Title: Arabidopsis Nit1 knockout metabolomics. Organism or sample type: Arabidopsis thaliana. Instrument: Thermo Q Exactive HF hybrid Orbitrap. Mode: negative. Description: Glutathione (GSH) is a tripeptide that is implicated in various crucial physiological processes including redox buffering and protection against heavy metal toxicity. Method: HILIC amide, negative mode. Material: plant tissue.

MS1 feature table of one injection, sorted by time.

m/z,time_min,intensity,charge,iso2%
332.084,8.16,2.2e5,-,-
274.055,8.17,2.4e5,-,-
161.045,8.17,1.9e6,1,-
101.023,8.17,7.7e5,1,-
182.056,8.17,4.2e5,-,-
217.992,8.20,1.9e6,1,-
289.018,8.20,5.4e5,1,-
227.937,8.20,3.9e5,-,-
250.018,8.20,2.3e5,-,-
91.002,8.21,2.1e6,-,-
231.098,8.22,1.0e6,1,-
132.066,8.22,3.4e5,-,-
116.034,8.24,1.5e6,1,-
300.073,8.24,1.2e6,1,-
256.083,8.24,9.3e5,1,-
271.069,8.24,4.9e5,1,-
122.024,8.24,3.8e5,-,-
331.948,8.24,2.3e5,-,-
317.063,8.25,3.2e5,1,-
273.073,8.25,2.4e5,-,-
133.042,8.26,7.8e5,-,-
146.965,8.27,1.6e6,-,-
89.023,8.27,1.1e6,-,-
255.055,8.27,8.6e5,1,-
353.037,8.27,6.0e5,1,-
335.026,8.27,4.1e5,1,-
308.992,8.27,4.0e5,1,-
321.083,8.27,2.4e5,-,-
132.985,8.27,1.0e6,1,-
133.007,8.27,9.2e5,-,-
173.092,8.27,6.3e5,-,-
248.922,8.27,2.5e5,-,-
133.041,8.31,1.2e6,-,-
133.007,8.31,1.0e6,-,-
245.114,8.31,2.7e5,-,-
377.086,8.31,3.9e6,1,29
551.184,8.31,3.5e6,1,7
507.157,8.31,3.1e6,1,7
477.149,8.31,2.4e6,1,-
96.778,8.31,2.1e6,-,-
89.023,8.31,1.2e6,-,-
281.088,8.31,8.7e5,-,-
101.026,8.31,8.2e5,-,-
455.102,8.31,8.1e5,-,-
61.986,8.31,7.5e5,-,-
460.167,8.31,6.6e5,1,-
453.102,8.31,3.6e5,-,-
229.937,8.31,3.2e5,-,-
515.162,8.31,3.1e5,-,-
607.174,8.31,2.5e5,-,-
583.129,8.32,1.1e6,1,-
96.780,8.32,1.1e6,-,-
549.168,8.32,9.4e5,1,-
85.277,8.32,7.7e5,-,-
521.173,8.32,7.5e5,-,-
729.232,8.32,5.8e5,1,-
623.205,8.32,5.4e5,-,-
491.162,8.32,5.1e5,1,-
232.931,8.32,5.0e5,-,-
431.104,8.32,4.3e5,-,-
75.914,8.32,4.3e5,-,-
85.279,8.32,3.8e5,-,-
97.029,8.32,2.9e5,-,-
385.028,8.32,2.3e5,-,-
505.178,8.32,2.2e5,-,-
187.941,8.33,1.5e6,-,-
241.012,8.33,1.1e6,1,-
132.985,8.33,9.7e5,-,-
546.168,8.33,4.8e5,-,-
663.200,8.33,3.1e5,-,-
204.051,8.33,2.5e5,-,-
489.146,8.33,2.2e5,-,-
160.061,8.34,2.1e6,1,-
533.136,8.34,1.9e6,1,-
129.018,8.34,9.1e5,-,-
101.024,8.34,5.5e5,-,-
502.178,8.34,5.5e5,-,-
243.062,8.34,4.6e5,-,-
131.034,8.34,3.1e5,-,-
202.035,8.34,2.9e5,-,-
311.099,8.34,2.6e5,-,-
551.148,8.34,2.4e5,-,-
225.060,8.35,8.2e5,-,-
588.156,8.35,7.6e5,-,-
227.937,8.35,3.3e5,-,-
471.076,8.35,2.3e5,-,-
439.086,8.35,2.2e5,-,-
192.069,8.36,5.7e5,-,-
213.078,8.36,3.0e5,-,-
311.045,8.38,3.0e6,1,4
352.065,8.38,7.2e5,1,-
146.965,8.38,6.6e5,-,-
538.179,8.39,1.4e6,1,5
447.136,8.39,1.1e6,1,-
349.091,8.39,8.1e5,1,33
505.142,8.39,7.8e5,1,-
523.188,8.39,4.9e5,1,-
295.067,8.39,4.3e5,1,-
479.162,8.39,4.1e5,1,-
427.107,8.39,3.4e5,-,-
188.056,8.39,3.3e5,-,-
560.160,8.39,3.0e5,-,-
289.057,8.39,2.9e5,-,-
261.073,8.39,2.8e5,-,-
189.087,8.40,1.4e6,1,-
309.034,8.42,2.3e5,-,-
289.018,8.42,2.3e5,-,-
146.965,8.43,1.2e6,-,-
217.992,8.43,1.0e6,-,-
164.038,8.43,5.4e5,-,-
203.103,8.44,6.5e5,-,-
587.160,8.45,1.6e6,1,7
135.029,8.45,1.5e6,-,-
237.062,8.45,9.0e5,-,-
230.039,8.45,5.4e5,-,-
559.165,8.45,4.8e5,-,-
330.021,8.45,4.0e5,-,-
513.076,8.45,2.6e5,-,-
91.002,8.45,2.0e6,-,-
459.184,8.47,3.3e5,-,-
61.260,8.47,3.5e6,-,-
135.029,8.47,3.3e6,-,-
71.012,8.47,2.5e6,-,-
89.023,8.47,2.4e6,-,-
149.045,8.47,2.3e6,-,-
61.261,8.47,1.8e6,-,-
109.040,8.47,1.6e6,-,-
242.080,8.47,1.2e6,-,-
72.992,8.47,1.1e6,-,-
78.958,8.47,1.1e6,-,-
125.035,8.47,9.8e5,-,-
171.005,8.47,8.9e5,-,-
87.007,8.47,8.9e5,-,-
208.057,8.47,8.4e5,-,-
152.995,8.47,7.7e5,-,-
487.179,8.47,7.6e5,-,-
149.086,8.47,7.3e5,-,-
142.950,8.47,6.5e5,-,-
175.060,8.47,6.1e5,-,-
100.932,8.47,5.7e5,-,-
84.044,8.47,5.3e5,-,-
329.087,8.47,4.9e5,-,-
180.059,8.47,4.4e5,-,-
513.146,8.47,4.0e5,-,-
96.968,8.47,3.6e5,-,-
229.083,8.47,3.6e5,-,-
249.796,8.47,3.4e5,-,-
78.956,8.47,2.8e5,-,-
144.582,8.47,2.7e5,-,-
502.147,8.48,1.7e6,1,-
101.071,8.48,1.3e6,-,-
105.018,8.48,8.3e5,-,-
213.049,8.48,7.5e5,-,-
319.091,8.48,5.9e5,-,-
187.072,8.48,5.2e5,-,-
515.139,8.48,5.0e5,-,-
413.095,8.48,5.0e5,-,-
314.117,8.48,3.1e5,-,-
145.543,8.49,3.8e5,-,-
415.157,8.50,2.4e5,-,-
230.039,8.50,4.4e5,-,-
133.039,8.51,5.0e5,-,-
241.012,8.52,9.9e5,-,-
84.269,8.52,7.6e5,-,-
583.129,8.52,5.9e5,-,-
84.271,8.52,4.2e5,-,-
232.931,8.52,3.6e5,-,-
421.098,8.53,3.7e6,1,-
225.004,8.53,2.2e6,-,-
403.078,8.53,1.8e6,1,-
417.067,8.53,6.7e5,-,-
343.099,8.53,5.1e5,-,-
202.035,8.53,4.3e5,-,-
432.150,8.53,3.7e5,-,-
400.111,8.53,3.6e5,-,-
343.995,8.53,3.3e5,-,-
367.034,8.53,3.3e5,-,-
223.028,8.53,2.8e5,-,-
75.007,8.53,2.8e5,-,-
403.011,8.53,2.6e5,-,-
290.982,8.53,2.4e5,-,-
307.031,8.53,2.3e5,-,-
443.081,8.53,2.3e5,-,-
74.023,8.53,3.0e6,-,-
341.095,8.53,2.5e5,-,-
72.008,8.54,1.9e6,-,-
373.084,8.54,1.3e6,-,-
133.008,8.54,1.1e6,-,-
272.087,8.54,4.1e5,-,-
158.020,8.54,3.8e5,-,-
105.031,8.54,3.0e5,-,-
389.058,8.54,2.7e5,-,-
238.043,8.55,1.3e6,-,-
209.030,8.55,1.1e6,-,-
115.014,8.55,8.9e5,-,-
235.046,8.55,7.0e5,-,-
111.008,8.55,5.3e5,-,-
385.122,8.55,4.7e5,-,-
254.991,8.55,4.7e5,-,-
376.110,8.55,4.0e5,-,-
